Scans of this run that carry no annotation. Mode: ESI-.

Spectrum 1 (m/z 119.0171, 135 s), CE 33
| m/z | rel. int. |
|---|---|
| 79.9573 | 100 |
| 119.0168 | 25 |
| 76.9700 | 9 |
| 89.9653 | 4 |
| 66.0095 | 3 |
| 61.9883 | 3 |
| 92.0127 | 2 |

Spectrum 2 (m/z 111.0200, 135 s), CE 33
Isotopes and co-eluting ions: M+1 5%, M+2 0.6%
| m/z | rel. int. |
|---|---|
| 111.0200 | 100 |
| 67.0302 | 1 |

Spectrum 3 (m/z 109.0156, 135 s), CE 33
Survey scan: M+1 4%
| m/z | rel. int. |
|---|---|
| 109.0156 | 100 |
| 66.0099 | 5 |
| 57.1861 | 3 |
| 50.4865 | 3 |
| 79.3662 | 3 |
| 53.5086 | 3 |

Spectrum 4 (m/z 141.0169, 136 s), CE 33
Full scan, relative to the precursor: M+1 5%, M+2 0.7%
| m/z | rel. int. |
|---|---|
| 59.0138 | 100 |
| 141.0170 | 9 |

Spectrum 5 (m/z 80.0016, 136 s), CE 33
| m/z | rel. int. |
|---|---|
| 79.9573 | 100 |
| 80.0015 | 55 |

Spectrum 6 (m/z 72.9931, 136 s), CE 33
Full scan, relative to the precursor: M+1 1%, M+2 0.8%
| m/z | rel. int. |
|---|---|
| 72.9931 | 100 |
| 73.0295 | 61 |

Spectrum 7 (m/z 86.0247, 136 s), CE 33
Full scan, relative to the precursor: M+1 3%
| m/z | rel. int. |
|---|---|
| 86.0247 | 100 |
| 50.9695 | 20 |

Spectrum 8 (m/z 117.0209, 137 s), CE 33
| m/z | rel. int. |
|---|---|
| 99.9258 | 100 |
| 117.0206 | 57 |
| 59.0138 | 6 |
| 90.0096 | 4 |

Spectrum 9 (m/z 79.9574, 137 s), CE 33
| m/z | rel. int. |
|---|---|
| 79.9574 | 100 |
| 54.1990 | 1 |

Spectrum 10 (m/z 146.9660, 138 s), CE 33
| m/z | rel. int. |
|---|---|
| 61.9883 | 100 |
| 146.9659 | 11 |
| 59.0138 | 3 |
| 119.0238 | 2 |

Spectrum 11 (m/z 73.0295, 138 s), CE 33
| m/z | rel. int. |
|---|---|
| 72.9931 | 100 |
| 73.0295 | 12 |

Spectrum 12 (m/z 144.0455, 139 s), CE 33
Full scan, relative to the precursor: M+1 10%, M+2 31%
| m/z | rel. int. |
|---|---|
| 61.9884 | 100 |
| 144.0453 | 95 |

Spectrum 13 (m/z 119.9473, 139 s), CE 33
| m/z | rel. int. |
|---|---|
| 79.9573 | 100 |
| 93.0206 | 12 |
| 61.9883 | 6 |
| 89.9654 | 5 |
| 119.9475 | 2 |

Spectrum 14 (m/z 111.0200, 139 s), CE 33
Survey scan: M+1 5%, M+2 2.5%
| m/z | rel. int. |
|---|---|
| 68.9956 | 100 |

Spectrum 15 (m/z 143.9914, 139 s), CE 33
| m/z | rel. int. |
|---|---|
| 61.9883 | 100 |
| 143.9927 | 3 |

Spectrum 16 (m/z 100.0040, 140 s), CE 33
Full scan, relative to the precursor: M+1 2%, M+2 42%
| m/z | rel. int. |
|---|---|
| 72.9931 | 100 |
| 100.0040 | 6 |

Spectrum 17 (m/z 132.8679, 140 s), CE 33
| m/z | rel. int. |
|---|---|
| 132.8679 | 100 |
| 72.9931 | 5 |
| 106.0288 | 3 |

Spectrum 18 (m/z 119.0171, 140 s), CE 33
| m/z | rel. int. |
|---|---|
| 79.9573 | 100 |
| 119.0169 | 94 |
| 76.9700 | 30 |
| 66.0098 | 10 |
| 61.9883 | 10 |
| 94.9806 | 6 |
| 92.0130 | 5 |
| 89.9654 | 4 |
| 59.0139 | 4 |
| 101.0063 | 3 |
| 101.9243 | 3 |
| 93.0206 | 3 |
| 60.9751 | 2 |

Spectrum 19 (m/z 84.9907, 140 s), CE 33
| m/z | rel. int. |
|---|---|
| 84.9907 | 100 |
| 57.9934 | 11 |

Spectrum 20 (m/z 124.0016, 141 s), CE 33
| m/z | rel. int. |
|---|---|
| 124.0022 | 100 |
| 59.0139 | 94 |
| 82.0298 | 46 |

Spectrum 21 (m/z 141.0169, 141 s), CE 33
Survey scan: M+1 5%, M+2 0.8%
| m/z | rel. int. |
|---|---|
| 59.0138 | 100 |
| 141.0170 | 9 |

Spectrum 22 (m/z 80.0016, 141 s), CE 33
| m/z | rel. int. |
|---|---|
| 80.0016 | 100 |
| 59.4259 | 2 |

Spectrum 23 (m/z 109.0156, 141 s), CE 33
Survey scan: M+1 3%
| m/z | rel. int. |
|---|---|
| 109.0155 | 100 |
| 66.0097 | 11 |

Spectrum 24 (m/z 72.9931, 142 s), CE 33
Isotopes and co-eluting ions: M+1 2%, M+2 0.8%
| m/z | rel. int. |
|---|---|
| 72.9931 | 100 |
| 73.0295 | 7 |

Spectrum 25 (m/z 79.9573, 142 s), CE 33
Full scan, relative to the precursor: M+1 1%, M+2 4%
| m/z | rel. int. |
|---|---|
| 79.9574 | 100 |
| 73.5943 | 2 |
| 60.3709 | 2 |

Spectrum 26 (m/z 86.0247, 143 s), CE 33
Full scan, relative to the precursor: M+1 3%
| m/z | rel. int. |
|---|---|
| 86.0249 | 100 |
| 61.0225 | 18 |

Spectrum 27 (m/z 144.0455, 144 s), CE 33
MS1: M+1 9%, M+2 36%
| m/z | rel. int. |
|---|---|
| 61.9884 | 100 |
| 144.0452 | 87 |

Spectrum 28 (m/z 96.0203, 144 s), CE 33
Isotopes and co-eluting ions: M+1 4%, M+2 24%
| m/z | rel. int. |
|---|---|
| 96.0203 | 100 |
| 70.7751 | 1 |

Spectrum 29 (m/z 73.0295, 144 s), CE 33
| m/z | rel. int. |
|---|---|
| 72.9931 | 100 |
| 73.0294 | 8 |

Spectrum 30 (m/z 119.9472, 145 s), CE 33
| m/z | rel. int. |
|---|---|
| 79.9574 | 100 |
| 93.0207 | 18 |
| 61.9884 | 10 |
| 89.9655 | 4 |
| 119.9474 | 3 |
| 66.0097 | 2 |

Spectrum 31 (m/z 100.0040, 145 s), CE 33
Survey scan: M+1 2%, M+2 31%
| m/z | rel. int. |
|---|---|
| 72.9931 | 100 |
| 100.0040 | 9 |

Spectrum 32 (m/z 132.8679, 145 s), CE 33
| m/z | rel. int. |
|---|---|
| 132.8680 | 100 |
| 72.9934 | 3 |
| 73.9450 | 2 |
| 86.0731 | 2 |

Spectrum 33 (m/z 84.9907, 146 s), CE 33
| m/z | rel. int. |
|---|---|
| 84.9908 | 100 |
| 57.9936 | 10 |
| 55.0188 | 2 |

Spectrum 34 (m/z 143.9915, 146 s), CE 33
| m/z | rel. int. |
|---|---|
| 61.9883 | 100 |
| 143.9913 | 2 |

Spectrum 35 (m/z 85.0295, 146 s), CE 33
| m/z | rel. int. |
|---|---|
| 57.9934 | 100 |
| 85.0299 | 33 |

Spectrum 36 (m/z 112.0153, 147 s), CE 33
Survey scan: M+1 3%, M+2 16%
| m/z | rel. int. |
|---|---|
| 112.0150 | 100 |
| 68.9958 | 27 |
| 110.1242 | 3 |

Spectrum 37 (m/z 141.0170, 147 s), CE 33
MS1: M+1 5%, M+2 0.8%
| m/z | rel. int. |
|---|---|
| 59.0138 | 100 |
| 141.0169 | 10 |

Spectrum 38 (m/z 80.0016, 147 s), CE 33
| m/z | rel. int. |
|---|---|
| 80.0016 | 100 |
| 51.8248 | 2 |
| 57.3169 | 1 |

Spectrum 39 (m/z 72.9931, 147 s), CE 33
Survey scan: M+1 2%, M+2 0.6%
| m/z | rel. int. |
|---|---|
| 72.9931 | 100 |
| 73.0294 | 9 |

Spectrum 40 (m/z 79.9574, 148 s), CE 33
| m/z | rel. int. |
|---|---|
| 79.9574 | 100 |
| 78.0135 | 4 |
| 56.6748 | 4 |
| 69.0342 | 3 |
| 58.0388 | 3 |

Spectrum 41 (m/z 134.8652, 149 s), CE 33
| m/z | rel. int. |
|---|---|
| 134.8654 | 100 |
| 66.0098 | 34 |
| 108.0317 | 27 |
| 93.0207 | 17 |
| 80.9649 | 4 |
| 92.0256 | 4 |
| 79.9578 | 2 |
| 83.0359 | 2 |
| 58.9949 | 2 |
| 70.0625 | 2 |

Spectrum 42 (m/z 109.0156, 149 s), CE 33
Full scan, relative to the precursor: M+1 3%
| m/z | rel. int. |
|---|---|
| 109.0156 | 100 |
| 66.0097 | 8 |
| 76.1033 | 3 |

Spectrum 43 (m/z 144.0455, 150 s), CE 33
| m/z | rel. int. |
|---|---|
| 61.9884 | 100 |
| 144.0458 | 80 |
| 117.0210 | 3 |

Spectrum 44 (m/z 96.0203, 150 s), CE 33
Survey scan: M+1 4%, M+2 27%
| m/z | rel. int. |
|---|---|
| 96.0203 | 100 |
| 52.2687 | 1 |

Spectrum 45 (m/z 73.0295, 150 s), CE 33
| m/z | rel. int. |
|---|---|
| 72.9931 | 100 |
| 73.0294 | 9 |

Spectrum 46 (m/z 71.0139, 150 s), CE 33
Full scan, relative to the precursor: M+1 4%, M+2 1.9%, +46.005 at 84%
| m/z | rel. int. |
|---|---|
| 71.0139 | 100 |
| 59.7760 | 9 |

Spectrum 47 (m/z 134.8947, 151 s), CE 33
| m/z | rel. int. |
|---|---|
| 134.8947 | 100 |
| 66.0098 | 10 |
| 108.0318 | 7 |
| 93.0207 | 6 |
| 99.9259 | 4 |
| 80.9650 | 2 |
| 65.9986 | 1 |
| 92.0256 | 1 |
| 79.9571 | 1 |
| 83.0364 | 1 |

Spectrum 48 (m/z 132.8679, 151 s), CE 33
| m/z | rel. int. |
|---|---|
| 132.8677 | 100 |
| 115.9206 | 2 |

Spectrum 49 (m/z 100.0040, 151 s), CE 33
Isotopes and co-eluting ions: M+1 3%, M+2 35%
| m/z | rel. int. |
|---|---|
| 72.9931 | 100 |
| 100.0039 | 9 |

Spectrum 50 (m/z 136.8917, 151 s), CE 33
| m/z | rel. int. |
|---|---|
| 136.8917 | 100 |
| 99.9258 | 3 |
| 93.0348 | 2 |
| 66.0098 | 2 |
| 59.0140 | 1 |

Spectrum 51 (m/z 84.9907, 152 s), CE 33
| m/z | rel. int. |
|---|---|
| 84.9908 | 100 |
| 57.9933 | 12 |
| 57.0346 | 5 |
| 55.0189 | 2 |

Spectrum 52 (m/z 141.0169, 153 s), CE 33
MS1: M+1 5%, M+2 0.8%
| m/z | rel. int. |
|---|---|
| 59.0138 | 100 |
| 141.0169 | 10 |

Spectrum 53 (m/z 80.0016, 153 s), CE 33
| m/z | rel. int. |
|---|---|
| 80.0015 | 100 |
| 63.1361 | 2 |
| 50.9828 | 1 |

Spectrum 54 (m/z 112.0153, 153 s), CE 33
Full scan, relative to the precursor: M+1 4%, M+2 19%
| m/z | rel. int. |
|---|---|
| 112.0152 | 100 |
| 68.9958 | 26 |

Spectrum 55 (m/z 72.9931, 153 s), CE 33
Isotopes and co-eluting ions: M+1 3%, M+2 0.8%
| m/z | rel. int. |
|---|---|
| 72.9931 | 100 |
| 73.0295 | 8 |

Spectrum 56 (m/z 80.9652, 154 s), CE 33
| m/z | rel. int. |
|---|---|
| 80.9168 | 100 |
| 80.9652 | 71 |
| 81.0332 | 5 |
| 81.0049 | 3 |

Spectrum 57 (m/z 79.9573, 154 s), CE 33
| m/z | rel. int. |
|---|---|
| 79.9574 | 100 |
| 69.6679 | 3 |

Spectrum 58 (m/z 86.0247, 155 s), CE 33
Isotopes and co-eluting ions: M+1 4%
| m/z | rel. int. |
|---|---|
| 86.0248 | 100 |
| 84.0091 | 21 |

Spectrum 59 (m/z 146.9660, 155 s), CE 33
| m/z | rel. int. |
|---|---|
| 61.9883 | 100 |
| 146.9660 | 12 |
| 59.0140 | 2 |

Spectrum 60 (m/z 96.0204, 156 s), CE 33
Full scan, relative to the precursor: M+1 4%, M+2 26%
| m/z | rel. int. |
|---|---|
| 96.0203 | 100 |
| 73.8055 | 1 |

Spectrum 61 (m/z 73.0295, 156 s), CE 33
| m/z | rel. int. |
|---|---|
| 72.9931 | 100 |
| 73.0295 | 17 |

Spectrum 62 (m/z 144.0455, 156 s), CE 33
| m/z | rel. int. |
|---|---|
| 61.9884 | 100 |
| 144.0455 | 62 |

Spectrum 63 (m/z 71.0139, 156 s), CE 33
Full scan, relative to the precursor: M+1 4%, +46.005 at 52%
| m/z | rel. int. |
|---|---|
| 71.0138 | 100 |
| 59.7489 | 7 |

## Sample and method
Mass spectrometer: Thermo Orbitrap Exploris 120
Run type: pooled QC
Run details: chromatography: HILIC; ACQUITY UPLC BEH Amide (150 x 2.1 mm, 1.7 μm); material: Colon
Title: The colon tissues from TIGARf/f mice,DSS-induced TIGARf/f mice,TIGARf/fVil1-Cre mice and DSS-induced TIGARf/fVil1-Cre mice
